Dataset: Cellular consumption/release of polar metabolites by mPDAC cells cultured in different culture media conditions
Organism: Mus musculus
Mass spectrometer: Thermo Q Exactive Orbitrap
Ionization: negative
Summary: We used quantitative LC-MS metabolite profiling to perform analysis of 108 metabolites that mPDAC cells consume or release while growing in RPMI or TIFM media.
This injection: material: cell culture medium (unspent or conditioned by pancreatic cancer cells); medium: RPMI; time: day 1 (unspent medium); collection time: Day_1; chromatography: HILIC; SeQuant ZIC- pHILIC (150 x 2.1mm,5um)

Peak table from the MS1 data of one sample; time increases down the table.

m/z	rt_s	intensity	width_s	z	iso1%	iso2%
209.116	341	7.1e4	14	-	-	-
141.925	341	3.5e4	45	-	-	-
290.896	341	3.2e4	39	-	-	-
544.085	341	2.5e4	18	-	-	-
314.124	341	2.3e4	20	-	-	-
244.121	341	2.0e4	18	-	-	-
76.971	343	1.4e5	18	-	-	-
166.083	343	6.8e4	18	-	-	-
115.004	343	3.3e4	28	-	-	-
134.974	343	2.4e4	55	-	-	-
383.083	343	2.2e4	12	-	-	-
104.004	343	2.0e4	14	-	-	-
227.130	343	2.0e4	38	-	-	-
466.109	344	1.5e5	23	-	-	-
192.913	344	1.4e5	151	-	-	-
252.886	344	1.2e5	36	-	-	-
323.038	344	4.1e4	14	-	-	-
78.919	344	3.0e4	37	-	-	-
499.153	344	2.8e4	29	-	-	-
518.043	344	2.4e4	20	-	-	-
324.035	344	2.4e4	18	-	-	-
362.061	344	2.3e4	30	-	-	-
194.917	344	2.3e4	12	-	-	-
206.951	344	2.3e4	56	-	-	-
173.047	344	1.9e4	38	-	-	-
208.936	345	1.1e5	29	-	-	-
202.110	345	1.1e5	28	-	-	-
116.041	345	6.7e4	13	-	-	-
74.024	345	6.1e4	13	-	-	-
147.069	345	5.6e4	16	-	-	-
195.015	345	3.8e4	13	-	-	-
233.926	345	2.9e4	29	-	-	-
428.841	345	2.1e4	39	-	-	-
286.914	345	1.9e4	13	-	-	-
232.926	346	1.9e5	34	-	-	-
196.905	346	1.2e5	141	-	-	-
174.956	346	1.0e5	35	-	-	-
332.014	346	3.9e4	13	-	-	-
198.025	346	3.2e4	12	-	-	-
332.862	346	2.5e4	28	-	-	-
368.874	346	2.1e4	14	-	-	-
396.868	346	2.1e4	28	-	-	-
113.025	346	1.8e4	61	-	-	-
310.904	347	6.5e4	25	-	-	-
270.891	347	4.1e4	38	-	-	-
244.061	347	2.1e4	14	-	-	-
94.990	347	2.0e4	46	-	-	-
173.959	349	1.5e5	37	-	-	-
350.863	349	1.4e5	34	1	26	-
210.933	349	4.3e4	19	-	-	-
106.051	349	3.9e4	18	-	-	-
485.137	349	3.7e4	38	-	-	-
335.904	349	3.4e4	32	-	-	-
513.168	349	2.1e4	25	-	-	-
254.884	350	1.2e5	34	-	-	-
154.949	350	1.2e5	37	-	-	-
411.093	350	1.1e5	37	1	22	-
131.037	350	1.1e5	16	-	-	-
517.041	350	9.2e4	20	-	-	-
274.882	350	7.8e4	35	-	-	-
71.014	350	7.7e4	12	-	-	-
119.051	350	6.1e4	16	-	-	-
337.030	350	5.5e4	17	-	-	-
400.017	350	4.2e4	13	-	-	-
126.021	350	3.9e4	16	-	-	-
474.094	350	3.8e4	24	-	-	-
396.117	350	2.7e4	19	-	-	-
137.987	350	2.3e4	23	-	-	-
171.034	351	5.8e4	17	-	-	-
277.966	351	5.5e4	87	-	-	-
188.094	351	4.9e4	67	-	-	-
424.070	351	2.7e4	8	-	-	-
158.047	351	2.2e4	17	-	-	-
127.949	351	2.1e4	26	-	-	-
215.130	351	1.9e4	26	-	-	-
294.147	351	1.9e4	20	-	-	-
76.971	352	1.5e5	5	-	-	-
94.978	352	4.5e4	22	-	-	-
314.015	352	2.5e4	18	-	-	-
194.898	352	1.9e4	13	-	-	-
420.858	352	1.8e4	13	-	-	-
273.885	353	1.5e5	151	-	-	-
159.556	353	3.7e4	28	-	-	-
467.110	353	3.0e4	25	-	-	-
668.250	353	2.5e4	16	-	-	-
292.893	355	3.1e4	25	-	-	-
174.963	355	2.8e4	29	-	-	-
76.971	357	1.6e5	27	-	-	-
135.032	357	1.3e5	18	-	-	-
414.879	357	3.7e4	30	-	-	-
162.031	357	2.9e4	17	-	-	-
234.923	357	2.1e4	31	-	-	-
197.905	357	1.9e4	35	-	-	-
370.872	357	1.9e4	14	-	-	-
474.846	357	1.9e4	11	-	-	-
330.864	358	2.6e4	8	-	-	-
149.065	358	2.3e4	10	-	-	-
135.062	359	2.1e4	7	-	-	-
116.026	361	2.5e4	12	-	-	-
167.059	361	2.4e4	34	-	-	-
125.385	361	2.0e4	7	-	-	-
70.416	361	1.8e4	5	-	-	-
156.965	362	1.1e5	14	-	-	-
117.037	362	3.1e4	12	-	-	-
159.618	362	1.9e4	10	-	-	-
369.976	363	1.1e5	12	1	19	-
130.082	363	1.0e5	15	-	-	-
103.016	363	6.0e4	15	-	-	-
201.115	363	3.0e4	29	-	-	-
424.055	363	3.0e4	8	-	-	-
199.955	363	1.9e4	91	-	-	-
273.987	364	1.3e5	13	-	-	-
391.079	364	3.4e4	8	-	-	-
272.991	364	3.4e4	10	-	-	-
368.980	364	2.8e4	11	-	-	-
230.014	364	2.7e4	14	-	-	-
291.998	365	2.1e5	13	-	-	-
130.094	365	1.3e5	11	-	-	-
92.026	365	9.3e4	5	-	-	-
291.002	365	6.2e4	8	-	-	-
130.072	365	5.3e4	5	-	-	-
447.954	365	5.1e4	11	-	-	-
147.031	365	4.4e4	21	-	-	-
92.022	365	4.1e4	15	-	-	-
266.001	365	3.6e4	8	-	-	-
382.032	365	3.0e4	14	-	-	-
242.105	365	2.8e4	66	-	-	-
100.934	365	2.3e4	10	-	-	-
130.067	365	2.1e4	18	-	-	-
274.987	365	2.0e4	8	-	-	-
92.043	367	1.1e5	17	-	-	-
217.113	367	5.2e4	12	-	-	-
351.965	367	3.0e4	14	-	-	-
292.998	367	2.2e4	12	-	-	-
213.024	367	2.1e4	18	-	-	-
214.071	367	1.9e4	13	-	-	-
235.123	367	1.8e4	6	-	-	-
136.108	368	1.0e5	14	-	-	-
226.077	368	8.0e4	13	-	-	-
196.010	368	6.2e4	18	-	-	-
92.030	368	6.0e4	6	-	-	-
94.985	368	4.1e4	10	-	-	-
865.172	368	2.8e4	8	-	-	-
159.620	368	2.7e4	25	-	-	-
335.074	368	2.4e4	9	-	-	-
211.099	368	2.0e4	47	-	-	-
94.972	368	1.9e4	20	-	-	-
256.743	368	1.8e4	64	-	-	-
192.061	369	1.2e5	14	-	-	-
214.020	369	8.1e4	18	-	-	-
92.023	369	6.3e4	12	-	-	-
92.046	369	5.2e4	19	-	-	-
94.978	369	4.9e4	27	-	-	-
283.166	369	4.8e4	12	-	-	-
115.004	369	3.1e4	7	-	-	-
159.504	369	2.2e4	8	-	-	-
384.522	369	2.2e4	48	-	-	-
92.470	369	2.1e4	77	-	-	-
160.063	369	2.1e4	14	-	-	-
221.156	369	1.9e4	20	-	-	-
237.871	369	1.9e4	13	-	-	-
130.084	370	1.7e5	9	-	-	-
136.042	370	1.4e5	19	-	-	-
159.564	370	4.9e4	7	-	-	-
130.101	370	4.2e4	11	-	-	-
185.966	370	3.1e4	54	-	-	-
423.936	370	2.6e4	30	-	-	-
350.362	370	2.5e4	67	-	-	-
131.085	371	7.4e4	17	-	-	-
130.074	371	7.2e4	9	-	-	-
662.401	371	3.4e4	27	-	-	-
90.019	371	3.3e4	21	-	-	-
130.106	371	2.9e4	14	-	-	-
199.093	371	2.7e4	11	-	-	-
294.400	371	2.5e4	20	-	-	-
301.903	371	2.1e4	25	-	-	-
192.244	371	2.1e4	32	-	-	-
119.313	371	2.1e4	50	-	-	-
168.752	371	2.0e4	61	-	-	-
132.028	371	2.0e4	8	-	-	-
88.799	371	1.9e4	27	-	-	-
260.805	371	1.8e4	10	-	-	-
118.032	372	2.1e5	15	-	-	-
130.083	372	1.7e5	13	-	-	-
199.001	372	3.1e4	57	-	-	-
523.378	372	2.6e4	48	-	-	-
170.082	372	2.5e4	27	-	-	-
211.733	372	2.1e4	29	-	-	-
271.320	372	1.8e4	84	-	-	-
190.053	374	1.4e5	13	-	-	-
227.034	374	1.4e5	11	-	-	-
215.066	374	6.8e4	11	-	-	-
195.068	374	5.7e4	14	-	-	-
117.035	374	5.0e4	17	-	-	-
189.057	374	4.8e4	12	-	-	-
135.046	374	4.7e4	14	-	-	-
638.233	374	4.0e4	18	-	-	-
191.064	374	3.3e4	14	-	-	-
355.190	374	2.2e4	10	-	-	-
138.038	374	2.1e4	14	-	-	-
245.160	374	2.0e4	67	-	-	-
144.137	374	1.9e4	26	-	-	-
159.558	375	5.3e4	10	-	-	-
138.033	375	2.4e4	7	-	-	-
469.736	375	2.0e4	35	-	-	-
170.041	376	8.6e4	23	-	-	-
356.174	376	2.0e4	35	-	-	-
185.078	376	1.9e4	6	-	-	-
92.040	377	6.9e4	18	-	-	-
300.122	377	6.0e4	30	-	-	-
92.032	378	2.1e5	10	-	-	-
92.046	378	5.2e4	10	-	-	-
115.004	378	3.1e4	10	-	-	-
335.054	378	2.8e4	7	-	-	-
329.117	378	2.8e4	15	-	-	-
159.499	378	2.0e4	8	-	-	-
147.964	378	1.8e4	18	-	-	-
237.959	380	6.2e4	29	-	-	-
421.879	380	2.4e4	13	-	-	-
124.985	381	6.1e4	19	-	-	-
101.982	381	5.0e4	23	-	-	-
159.559	381	4.5e4	12	-	-	-
237.952	382	1.8e5	31	-	-	-
161.915	382	5.0e4	20	-	-	-
207.947	382	3.0e4	12	-	-	-
346.926	382	2.8e4	11	-	-	-
104.004	382	2.4e4	36	-	-	-
145.972	382	1.9e4	12	-	-	-
268.948	383	1.3e5	10	-	-	-
315.930	383	4.9e4	27	-	-	-
94.984	383	4.5e4	7	-	-	-
150.922	383	3.9e4	21	-	-	-
243.901	383	3.8e4	7	-	-	-
391.911	383	3.7e4	12	-	-	-
343.901	383	2.9e4	20	-	-	-
553.859	383	2.4e4	7	-	-	-
338.933	383	2.1e4	8	-	-	-
269.947	383	1.9e4	7	-	-	-
116.960	383	1.9e4	43	-	-	-
351.863	383	1.8e4	16	-	-	-
138.988	384	8.1e4	140	-	-	-
314.933	384	6.3e4	31	-	-	-
277.966	384	5.3e4	13	-	-	-
339.930	384	4.9e4	16	-	-	-
357.941	384	4.2e4	12	-	-	-
209.951	384	3.5e4	7	-	-	-
92.042	384	2.8e4	10	-	-	-
233.976	384	2.7e4	8	-	-	-
148.971	386	3.4e4	17	-	-	-
668.253	386	2.2e4	8	-	-	-
464.018	386	2.1e4	12	-	-	-
163.062	386	2.1e4	38	-	-	-
464.306	386	1.9e4	13	-	-	-
157.977	387	3.7e4	18	-	-	-
261.080	387	2.2e4	27	-	-	-
130.051	387	2.1e4	13	-	-	-
135.062	387	2.0e4	5	-	-	-
94.972	387	2.0e4	19	-	-	-
116.002	387	1.8e4	30	-	-	-
114.020	387	1.8e4	21	-	-	-
295.922	388	5.0e4	20	-	-	-
165.079	388	2.4e4	18	-	-	-
662.396	388	2.0e4	13	-	-	-
197.735	389	1.9e4	6	-	-	-
188.976	390	2.0e4	6	-	-	-
115.004	392	3.0e4	15	-	-	-
424.085	392	3.0e4	8	-	-	-
167.059	392	2.8e4	25	-	-	-
553.903	392	2.5e4	10	-	-	-
91.023	392	1.9e4	47	-	-	-
215.066	393	6.4e4	12	-	-	-
115.077	393	2.2e4	12	-	-	-
292.202	393	2.1e4	48	-	-	-
335.082	393	1.9e4	10	-	-	-
122.026	394	3.2e4	21	-	-	-
662.409	394	2.1e4	18	-	-	-
159.068	394	2.0e4	39	-	-	-
131.085	395	8.4e4	14	-	-	-
77.015	395	6.6e4	20	-	-	-
283.166	395	3.0e4	12	-	-	-
119.036	395	2.9e4	26	-	-	-
146.026	395	2.1e4	24	-	-	-
116.026	395	2.1e4	7	-	-	-
238.110	395	1.9e4	38	-	-	-
136.108	398	9.9e4	14	-	-	-
130.105	398	2.7e4	11	-	-	-
130.066	398	2.6e4	12	-	-	-
130.052	398	2.6e4	10	-	-	-
170.082	398	2.2e4	19	-	-	-
128.073	398	2.1e4	42	-	-	-
294.399	398	2.1e4	18	-	-	-
179.086	398	1.9e4	19	-	-	-
293.046	399	2.4e4	17	-	-	-
297.919	399	2.3e4	13	-	-	-
130.094	400	8.0e4	21	-	-	-
130.076	400	5.5e4	10	-	-	-
226.077	400	3.6e4	13	-	-	-
270.066	400	3.2e4	20	-	-	-
75.009	400	2.7e4	15	-	-	-
668.222	400	2.5e4	6	-	-	-
94.972	400	2.1e4	35	-	-	-
398.876	400	1.9e4	21	-	-	-
230.014	400	1.9e4	17	-	-	-
117.057	400	1.9e4	38	-	-	-
414.878	400	1.9e4	36	-	-	-
304.055	401	1.9e5	11	1	10	-
334.060	401	1.3e5	14	1	21	-
310.099	401	9.2e4	27	-	-	-
130.103	401	4.9e4	13	-	-	-
638.207	401	3.2e4	7	-	-	-
143.036	401	2.0e4	36	-	-	-
139.026	402	4.1e4	23	-	-	-
355.046	402	2.8e4	10	-	-	-
275.937	402	2.4e4	45	-	-	-
81.046	402	2.1e4	52	-	-	-
333.039	402	2.0e4	13	-	-	-
139.020	403	9.7e4	17	-	-	-
300.872	403	2.8e4	14	-	-	-
160.951	403	2.5e4	57	-	-	-
188.976	403	2.5e4	7	-	-	-
94.993	403	1.9e4	24	-	-	-
126.906	405	1.5e5	20	-	-	-
166.083	405	7.0e4	25	-	-	-
177.042	405	2.1e4	24	-	-	-
188.907	405	1.9e4	20	-	-	-
76.971	406	1.7e5	32	-	-	-
358.883	406	2.3e4	29	-	-	-
93.010	406	2.0e4	11	-	-	-
137.941	406	1.9e4	7	-	-	-
96.985	407	4.5e4	133	-	-	-
399.989	408	3.8e4	15	-	-	-
174.963	408	2.4e4	21	-	-	-
130.052	408	2.0e4	35	-	-	-
553.917	408	2.0e4	8	-	-	-
210.933	409	3.0e4	19	-	-	-
149.044	409	2.7e4	8	-	-	-
100.934	409	2.2e4	23	-	-	-
116.026	409	2.0e4	17	-	-	-
464.256	409	1.9e4	6	-	-	-
159.619	409	1.9e4	11	-	-	-
128.031	411	9.1e4	12	-	-	-
94.984	411	4.6e4	26	-	-	-
148.051	411	3.2e4	11	-	-	-
115.004	411	2.7e4	37	-	-	-
137.987	411	2.3e4	21	-	-	-
94.991	411	2.3e4	12	-	-	-
233.976	411	1.9e4	42	-	-	-
153.062	412	5.7e4	14	-	-	-
244.033	412	3.6e4	18	-	-	-
138.971	412	3.1e4	55	-	-	-
191.032	412	2.5e4	24	-	-	-
337.901	412	2.1e4	39	-	-	-
232.028	412	2.0e4	16	-	-	-
377.051	413	5.1e4	17	-	-	-
319.079	413	2.9e4	13	-	-	-
159.562	413	2.5e4	14	-	-	-
188.038	413	2.5e4	13	-	-	-
523.371	413	2.2e4	29	-	-	-
90.972	413	2.1e4	50	-	-	-
225.066	414	4.3e4	16	-	-	-
424.085	414	3.2e4	8	-	-	-
335.904	414	2.1e4	41	-	-	-
148.051	415	3.5e4	8	-	-	-
105.003	415	3.3e4	18	-	-	-
294.403	415	1.8e4	38	-	-	-
239.061	417	2.1e4	19	-	-	-
423.933	417	2.0e4	23	-	-	-
128.031	418	1.3e5	10	-	-	-
104.004	418	1.9e4	13	-	-	-
299.071	419	2.2e4	19	-	-	-
138.049	419	2.0e4	11	-	-	-
74.226	419	1.9e4	38	-	-	-
428.841	419	1.9e4	11	-	-	-
128.051	420	3.8e4	13	-	-	-
385.997	420	2.9e4	29	-	-	-
158.062	420	2.2e4	14	-	-	-
115.034	421	4.1e4	23	-	-	-
159.498	423	2.2e4	30	-	-	-
668.230	423	2.1e4	7	-	-	-
128.024	424	4.8e4	7	-	-	-
309.024	424	3.2e4	29	-	-	-
361.970	424	2.7e4	32	-	-	-
155.011	424	2.1e4	37	-	-	-
195.028	424	2.0e4	24	-	-	-
304.087	424	2.0e4	8	-	-	-
93.008	424	1.8e4	12	-	-	-
128.031	425	2.1e5	11	-	-	-
133.039	425	3.6e4	22	-	-	-
217.036	425	2.9e4	23	-	-	-
256.126	425	2.5e4	18	-	-	-
84.012	425	2.3e4	11	-	-	-
160.028	426	1.8e5	25	-	-	-
133.058	426	1.3e5	22	-	-	-
309.016	426	1.1e5	31	-	-	-
227.962	426	9.1e4	25	-	-	-
128.049	426	8.4e4	24	-	-	-
133.066	426	6.4e4	18	-	-	-
304.007	426	5.4e4	18	-	-	-
380.981	426	3.9e4	34	-	-	-
270.891	426	3.5e4	63	-	-	-
